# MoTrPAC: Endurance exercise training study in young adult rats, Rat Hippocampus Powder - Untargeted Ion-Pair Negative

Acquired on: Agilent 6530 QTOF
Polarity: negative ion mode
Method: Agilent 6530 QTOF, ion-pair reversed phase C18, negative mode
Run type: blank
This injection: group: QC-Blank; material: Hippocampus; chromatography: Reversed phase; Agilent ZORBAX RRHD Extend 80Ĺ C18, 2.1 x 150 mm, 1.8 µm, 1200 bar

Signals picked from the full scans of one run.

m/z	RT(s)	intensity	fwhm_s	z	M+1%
295.205	144	1.2e3	5	-	-
633.956	144	1.2e3	36	-	-
780.098	144	1.1e3	7	-	-
472.059	144	1.1e3	8	-	-
529.179	144	1.1e3	7	-	-
312.070	144	1.0e3	19	-	-
611.083	144	7.7e2	4	-	-
612.008	144	7.2e2	6	-	-
473.071	144	7.0e2	7	-	-
617.200	145	1.9e3	8	-	-
810.023	145	1.8e3	16	-	-
554.057	145	1.8e3	21	-	-
670.032	145	1.8e3	9	1	41
798.071	145	1.6e3	20	-	-
611.184	145	1.6e3	7	-	-
218.111	145	1.5e3	19	-	-
396.068	145	1.5e3	6	-	-
710.048	145	1.4e3	20	-	-
382.117	145	1.4e3	9	-	-
717.174	145	1.3e3	6	-	-
692.014	145	1.2e3	6	-	-
531.980	145	1.2e3	25	-	-
690.003	145	1.2e3	8	-	-
613.987	145	1.2e3	22	-	-
635.065	145	1.1e3	19	-	-
652.056	145	1.0e3	7	-	-
654.030	145	1.0e3	16	-	-
570.043	145	1.0e3	17	-	-
665.122	145	1.0e3	8	-	-
765.092	145	9.9e2	4	-	-
136.108	145	9.9e2	9	-	-
705.962	145	9.9e2	20	-	-
373.993	145	9.2e2	7	-	-
730.017	145	9.2e2	7	-	-
514.042	145	8.8e2	9	-	-
529.080	145	8.5e2	7	-	-
547.152	145	8.5e2	7	-	-
589.036	145	8.4e2	8	-	-
740.077	145	8.2e2	7	-	-
729.141	145	7.8e2	5	-	-
434.016	145	7.6e2	7	-	-
576.077	146	1.9e3	12	-	-
452.086	146	1.8e3	20	-	-
636.061	146	1.5e3	12	-	-
478.074	146	1.5e3	19	-	-
652.047	146	1.4e3	18	-	-
555.068	146	1.4e3	6	1	44
473.968	146	1.4e3	10	-	-
549.953	146	1.3e3	20	-	-
653.171	146	1.2e3	5	-	-
692.076	146	1.2e3	9	-	-
554.969	146	1.0e3	25	-	-
517.963	146	1.0e3	10	-	-
549.059	146	1.0e3	8	-	-
605.995	146	9.8e2	15	-	-
715.961	146	9.3e2	21	-	-
892.025	146	8.7e2	6	-	-
533.086	146	7.5e2	7	-	-
494.072	147	1.3e3	13	-	-
614.982	147	1.1e3	28	-	-
660.936	147	9.8e2	14	-	-
770.004	147	9.7e2	18	-	-
607.904	147	8.5e2	7	-	-
703.971	147	7.0e2	11	-	-
644.988	148	1.3e3	20	-	-
634.944	148	1.1e3	18	-	-
750.903	148	1.0e3	27	-	-
721.973	148	9.8e2	8	-	-
698.921	148	9.2e2	5	-	-
469.033	148	8.5e2	10	-	-
387.026	149	1.2e3	7	-	-
752.900	149	8.4e2	6	-	-
291.989	149	6.9e2	8	-	-
627.017	150	1.4e3	20	-	-
898.926	150	8.6e2	26	-	-
710.876	151	1.5e3	32	-	-
693.922	151	1.2e3	17	-	-
856.922	151	1.1e3	30	-	-
531.919	151	1.0e3	19	-	-
742.936	151	9.8e2	11	-	-
436.073	151	8.8e2	18	-	-
577.939	151	8.1e2	7	-	-
655.967	151	7.9e2	7	-	-
698.934	152	1.8e3	19	-	-
762.963	152	1.3e3	34	-	-
431.944	152	1.2e3	18	-	-
653.916	152	1.0e3	4	-	-
709.879	152	9.9e2	6	-	-
780.944	152	8.2e2	9	-	-
707.888	152	7.4e2	8	-	-
552.885	153	1.7e3	23	-	-
593.951	153	1.5e3	22	-	-
636.873	153	1.4e3	24	-	-
738.948	153	1.3e3	7	-	-
522.971	153	1.3e3	73	-	-
757.951	153	1.1e3	22	-	-
578.934	153	1.1e3	10	-	-
608.905	153	1.0e3	17	-	-
572.838	153	1.0e3	35	-	-
607.912	153	9.6e2	5	-	-
452.919	153	9.3e2	19	-	-
564.986	153	9.0e2	21	-	-
596.950	153	8.1e2	6	-	-
730.931	153	8.1e2	10	-	-
692.914	154	2.0e3	22	-	-
703.002	154	1.3e3	25	-	-
316.978	154	1.3e3	19	-	-
690.910	154	1.2e3	25	1	71
634.889	154	1.1e3	11	-	-
772.916	154	1.1e3	12	-	-
778.992	154	1.0e3	8	-	-
780.935	154	9.6e2	38	-	-
159.940	154	8.7e2	26	-	-
623.882	154	7.7e2	10	-	-
771.907	154	7.6e2	17	-	-
1080.937	154	7.4e2	6	-	-
787.874	154	7.3e2	7	-	-
652.925	155	1.3e3	32	-	-
718.870	155	1.1e3	9	-	-
682.958	155	1.0e3	16	-	-
790.884	155	1.0e3	23	-	-
675.954	155	9.7e2	24	-	-
767.827	155	8.7e2	12	-	-
540.980	155	8.4e2	4	-	-
732.837	155	7.9e2	9	-	-
615.914	155	7.7e2	10	-	-
896.931	155	7.5e2	11	-	-
374.926	155	7.0e2	9	-	-
734.922	156	1.9e3	24	-	-
600.956	156	1.4e3	36	-	-
774.920	156	1.3e3	22	-	-
708.880	156	1.3e3	8	-	-
654.842	156	1.1e3	18	-	-
854.913	156	1.1e3	12	-	-
283.264	156	1.1e3	18	-	-
718.880	156	1.0e3	13	-	-
802.974	156	1.0e3	17	-	-
712.878	156	9.3e2	18	-	-
572.942	156	9.0e2	14	-	-
481.987	156	8.7e2	21	-	-
378.902	156	8.5e2	28	-	-
810.842	156	7.9e2	9	-	-
789.878	156	7.8e2	9	-	-
760.950	156	7.3e2	11	-	-
646.838	156	6.8e2	17	-	-
618.913	157	1.4e3	21	-	-
676.942	157	1.3e3	16	-	-
630.870	157	1.2e3	17	-	-
775.913	157	1.2e3	11	-	-
740.935	157	1.1e3	13	-	-
776.912	157	1.1e3	42	-	-
798.944	157	1.1e3	12	-	-
736.915	157	9.6e2	8	-	-
450.914	157	9.5e2	13	-	-
834.895	157	8.7e2	5	-	-
872.882	157	8.4e2	19	-	-
469.028	157	8.0e2	6	-	-
920.951	157	7.7e2	19	-	-
416.978	158	1.7e3	15	-	-
410.938	158	1.5e3	8	-	-
694.910	158	1.5e3	8	-	-
756.947	158	1.4e3	34	-	-
528.903	158	1.2e3	17	-	-
792.886	158	1.2e3	27	-	-
536.908	158	1.2e3	22	-	-
554.869	158	1.1e3	20	-	-
594.935	158	9.9e2	32	-	-
689.904	158	9.3e2	10	-	-
827.806	158	9.1e2	10	-	-
796.879	158	8.9e2	6	-	-
858.914	158	8.4e2	32	-	-
468.885	158	8.0e2	18	-	-
726.846	158	7.6e2	4	-	-
540.003	158	7.3e2	6	-	-
804.958	158	6.9e2	14	-	-
532.922	159	1.9e3	27	-	-
634.881	159	1.6e3	20	-	-
716.943	159	1.6e3	15	-	-
492.948	159	1.5e3	25	-	-
518.952	159	1.4e3	40	-	-
613.914	159	1.0e3	26	-	-
570.917	159	9.5e2	13	-	-
844.968	159	9.0e2	9	-	-
745.863	159	8.3e2	13	-	-
199.851	159	8.1e2	27	-	-
464.014	159	8.0e2	8	-	-
505.868	159	7.1e2	9	-	-
938.917	159	6.8e2	5	-	-
587.002	160	1.4e3	56	-	-
612.905	160	1.3e3	19	-	-
628.873	160	1.1e3	38	-	-
687.912	160	1.0e3	29	-	-
772.815	160	9.5e2	8	-	-
733.934	160	9.2e2	16	-	-
822.931	160	9.1e2	11	-	-
639.976	160	8.9e2	27	-	-
718.932	160	8.2e2	8	-	-
132.923	160	7.8e2	9	-	-
412.933	160	7.1e2	21	-	-
576.939	161	1.7e3	29	-	-
